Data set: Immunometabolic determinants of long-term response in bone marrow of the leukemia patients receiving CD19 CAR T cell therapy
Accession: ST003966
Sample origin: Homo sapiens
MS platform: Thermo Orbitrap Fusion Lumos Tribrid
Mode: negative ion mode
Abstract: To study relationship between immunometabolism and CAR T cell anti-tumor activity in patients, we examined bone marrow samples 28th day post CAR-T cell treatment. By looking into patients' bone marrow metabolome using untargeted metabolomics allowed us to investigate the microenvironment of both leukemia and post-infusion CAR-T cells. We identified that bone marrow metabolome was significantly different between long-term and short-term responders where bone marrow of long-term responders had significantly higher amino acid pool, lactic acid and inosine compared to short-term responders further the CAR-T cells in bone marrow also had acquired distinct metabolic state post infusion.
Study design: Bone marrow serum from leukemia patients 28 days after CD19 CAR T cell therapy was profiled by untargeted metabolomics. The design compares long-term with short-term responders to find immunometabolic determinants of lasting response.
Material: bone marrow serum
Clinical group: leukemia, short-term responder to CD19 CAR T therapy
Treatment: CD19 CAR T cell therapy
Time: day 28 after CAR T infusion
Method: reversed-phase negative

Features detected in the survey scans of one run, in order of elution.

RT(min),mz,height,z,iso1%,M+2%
0.08,451.7914,2.7e5,-,-,-
0.08,667.7052,2.4e5,1,28,-
0.08,102.9336,2.3e5,-,-,-
0.08,362.7838,2.2e5,-,-,-
0.08,412.8545,2.0e5,-,-,-
0.08,582.7149,1.8e5,-,-,-
0.08,180.8997,1.0e6,-,-,-
0.08,656.7156,2.0e5,-,-,-
0.10,466.7949,3.4e5,-,-,-
0.10,192.9288,3.0e5,-,-,-
0.11,521.7739,5.6e5,-,-,-
0.11,420.7901,2.7e5,-,-,-
0.11,138.9069,2.2e5,-,-,-
0.12,294.8308,2.0e5,1,34,-
0.13,134.8654,6.6e5,-,-,-
0.14,132.8679,8.7e5,-,-,-
0.14,290.8538,4.7e5,-,-,-
0.14,182.8967,3.6e5,-,-,-
0.14,455.7871,3.3e5,-,-,-
0.14,297.8274,2.7e5,-,-,-
0.14,494.7904,2.5e5,1,27,-
0.14,136.8630,2.2e5,-,-,-
0.14,607.7253,2.2e5,1,33,-
0.14,346.8664,2.1e5,-,-,-
0.15,498.7841,9.0e5,1,15,-
0.15,461.7947,4.9e5,-,-,-
0.15,305.8609,4.3e5,-,-,-
0.15,126.8810,1.7e5,-,-,-
0.16,385.8332,2.1e5,-,-,-
0.17,469.7814,4.0e5,-,-,-
0.17,170.8709,2.1e5,-,-,-
0.17,263.8660,2.1e5,-,-,-
0.17,496.7890,1.9e5,-,-,-
0.18,370.7915,2.0e5,-,-,-
0.19,375.8434,4.7e5,-,-,-
0.19,121.0295,1.7e5,-,-,-
0.22,407.7816,3.1e5,-,-,-
0.22,159.8939,1.8e5,-,-,-
0.22,348.8606,1.7e5,-,-,-
0.23,160.8928,2.0e5,-,-,-
0.24,156.8949,1.7e5,-,-,-
0.25,206.9727,6.0e5,-,-,-
0.25,178.9779,4.8e5,-,-,-
0.26,180.9735,5.4e5,-,-,-
0.26,309.8567,3.9e5,-,-,-
0.26,162.8935,2.8e5,-,-,-
0.26,154.9743,1.7e5,-,-,-
0.26,114.9342,5.1e5,-,-,-
0.26,118.9269,3.3e5,-,-,-
0.26,216.8537,2.8e5,-,-,-
0.26,500.7838,2.6e5,1,25,-
0.26,197.9025,2.5e5,-,-,-
0.26,163.9415,2.4e5,-,-,-
0.26,190.8885,2.1e5,-,-,-
0.27,261.8509,1.1e6,-,-,-
0.30,209.9268,4.0e5,-,-,-
0.30,285.9085,3.9e5,-,-,-
0.35,239.9030,1.2e6,-,-,-
0.35,101.9411,6.2e5,-,-,-
0.35,233.9309,6.1e5,-,-,-
0.35,432.7918,1.7e5,-,-,-
0.36,129.9364,8.4e5,-,-,-
0.36,173.9262,6.6e5,-,-,-
0.36,135.9021,4.5e5,-,-,-
0.36,236.9290,4.2e5,-,-,-
0.36,118.9269,3.5e5,-,-,-
0.36,350.8585,2.6e5,-,-,-
0.39,378.7785,2.8e5,-,-,-
0.43,116.9324,1.7e5,-,-,-
0.46,356.8306,3.0e5,-,-,-
0.48,152.1169,2.0e5,-,-,-
0.52,383.8515,3.2e5,1,16,-
0.53,329.8386,2.0e5,-,-,-
0.53,287.8691,1.8e5,1,16,-
0.54,315.8640,1.1e6,-,-,-
0.54,215.8685,6.8e5,-,-,-
0.54,224.8613,5.7e5,-,-,-
0.54,205.8397,5.2e5,-,-,-
0.54,207.8368,5.1e5,-,-,-
0.54,134.8947,4.9e5,-,-,-
0.54,420.8415,4.9e5,-,-,-
0.54,217.8656,4.1e5,-,-,-
0.54,188.9077,3.1e5,-,-,-
0.54,119.9075,3.1e5,-,-,-
0.54,125.8732,2.8e5,-,-,-
0.54,157.8631,2.1e5,-,-,-
0.54,163.8975,2.0e5,-,-,-
0.54,342.8250,2.0e5,-,-,-
0.54,311.8336,1.9e5,-,-,-
0.54,127.8703,1.9e5,-,-,-
0.56,389.8644,1.7e5,-,-,-
0.57,313.8688,1.8e5,-,-,-
0.68,200.9332,5.4e5,-,-,-
0.68,199.9363,4.7e5,-,-,-
0.68,171.9412,2.0e5,-,-,-
0.73,142.9466,3.9e5,-,-,-
0.73,278.8741,2.3e5,1,19,-
0.75,202.9133,2.8e5,-,-,-
0.75,172.9372,1.1e6,-,-,-
0.75,197.9403,7.0e5,-,-,-
0.77,248.9188,4.6e5,-,-,-
0.77,196.9412,7.4e5,-,-,-
0.77,154.9466,2.7e5,-,-,-
0.78,170.9416,1.2e6,-,-,-
0.78,114.9517,6.8e5,-,-,-
0.83,312.9170,8.7e5,1,25,23
0.83,151.0708,4.4e5,-,-,-
0.83,389.8866,3.8e5,1,32,28
0.83,466.8344,3.2e5,1,23,22
0.83,429.8446,3.1e5,1,31,21
0.83,129.0558,2.0e5,-,-,-
0.83,304.9091,1.8e5,1,31,-
0.84,246.8865,1.9e5,-,-,-
0.85,328.8945,3.7e5,-,-,-
0.85,402.9171,2.9e5,1,30,-
0.85,306.9092,2.5e5,-,-,-
0.85,405.8644,2.3e5,-,-,-
0.85,164.9273,1.8e5,-,-,-
0.86,288.9365,1.3e6,1,14,12
0.86,148.9498,5.2e5,1,13,42
0.86,230.9089,4.6e5,-,-,-
0.86,246.9597,2.7e5,-,-,-
0.86,229.8743,2.7e5,-,-,-
0.86,277.9035,2.6e5,-,-,-
0.86,262.9300,2.1e5,1,29,73
0.86,353.8835,1.7e5,-,-,-
0.87,100.9337,9.5e5,-,-,-
0.87,144.9235,8.6e5,-,-,-
0.87,343.8936,4.7e5,-,-,-
0.87,146.9612,3.0e5,-,-,-
0.87,380.9042,2.9e5,-,-,-
0.87,356.9240,2.3e5,-,-,-
0.87,457.8742,2.0e5,1,40,-
0.88,408.9341,5.1e5,-,-,-
0.88,411.8813,3.6e5,-,-,-
0.88,424.9117,2.7e5,-,-,-
0.88,340.9464,2.6e5,-,-,-
0.88,448.8921,2.5e5,-,-,-
0.88,303.9136,2.1e5,-,-,-
0.89,132.9235,9.1e5,-,-,-
0.89,242.9435,6.6e5,-,-,-
0.89,310.9311,4.7e5,-,-,-
0.89,184.9160,2.5e5,-,-,-
0.89,488.8286,2.0e5,-,-,-
0.89,266.9238,1.9e5,-,-,-
0.89,479.8682,1.7e5,-,-,-
0.89,439.8888,1.2e6,-,-,-
0.89,371.9009,1.1e6,-,-,-
0.89,538.8748,1.1e6,-,-,-
0.89,402.8989,1.0e6,-,-,-
0.89,582.8803,1.0e6,-,-,-
0.89,507.8758,1.0e6,-,-,-
0.89,470.8867,9.8e5,-,-,-
0.89,514.8926,9.6e5,-,-,-
0.89,378.9180,8.8e5,-,-,-
0.89,643.8516,7.9e5,-,-,-
0.89,446.9057,7.8e5,-,-,-
0.89,575.8635,6.3e5,-,-,-
0.89,365.8856,6.1e5,-,-,-
0.89,342.8728,5.8e5,-,-,-
0.89,410.8607,5.7e5,-,-,-
0.89,478.8479,5.6e5,-,-,-
0.89,394.8907,5.3e5,-,-,-
0.89,501.8629,4.7e5,-,-,-
0.89,200.9653,4.1e5,-,-,-
0.89,396.8913,3.5e5,-,-,-
0.89,274.8852,3.4e5,-,-,-
0.89,433.8752,3.1e5,-,-,-
0.89,637.8382,3.0e5,-,-,-
0.89,569.8503,2.9e5,-,-,-
0.89,121.0444,2.6e5,-,-,-
0.89,666.8417,2.6e5,-,-,-
0.89,598.8540,2.6e5,-,-,-
0.89,668.8402,2.3e5,-,-,-
0.89,326.9031,1.9e5,-,-,-
0.90,650.8679,9.2e5,-,-,-
0.90,718.8551,8.5e5,-,-,-
0.90,838.8533,8.4e5,-,-,-
0.90,786.8427,7.9e5,-,-,-
0.90,711.8380,5.6e5,-,-,-
0.90,546.8352,4.6e5,-,-,-
0.90,786.3447,4.1e5,-,-,-
0.90,820.3370,4.0e5,-,-,-
0.90,614.8234,3.9e5,-,-,-
0.90,886.7724,3.5e5,-,-,-
0.90,954.7595,3.4e5,-,-,-
0.90,512.8771,3.4e5,-,-,-
0.90,752.3495,3.2e5,-,-,-
0.90,716.8418,3.1e5,-,-,-
0.90,682.8105,3.0e5,-,-,-
0.90,888.3243,2.9e5,-,-,-
0.90,750.7984,2.8e5,-,-,-
0.90,648.8524,2.8e5,-,-,-
0.90,847.8103,2.6e5,-,-,-
0.90,530.8660,2.3e5,-,-,-
0.91,178.2964,1.2e6,-,-,-
0.91,815.8570,1.1e6,1,28,-
0.91,781.8636,1.0e6,1,22,-
0.91,747.8693,9.9e5,1,36,-
0.91,883.8445,8.9e5,1,33,-
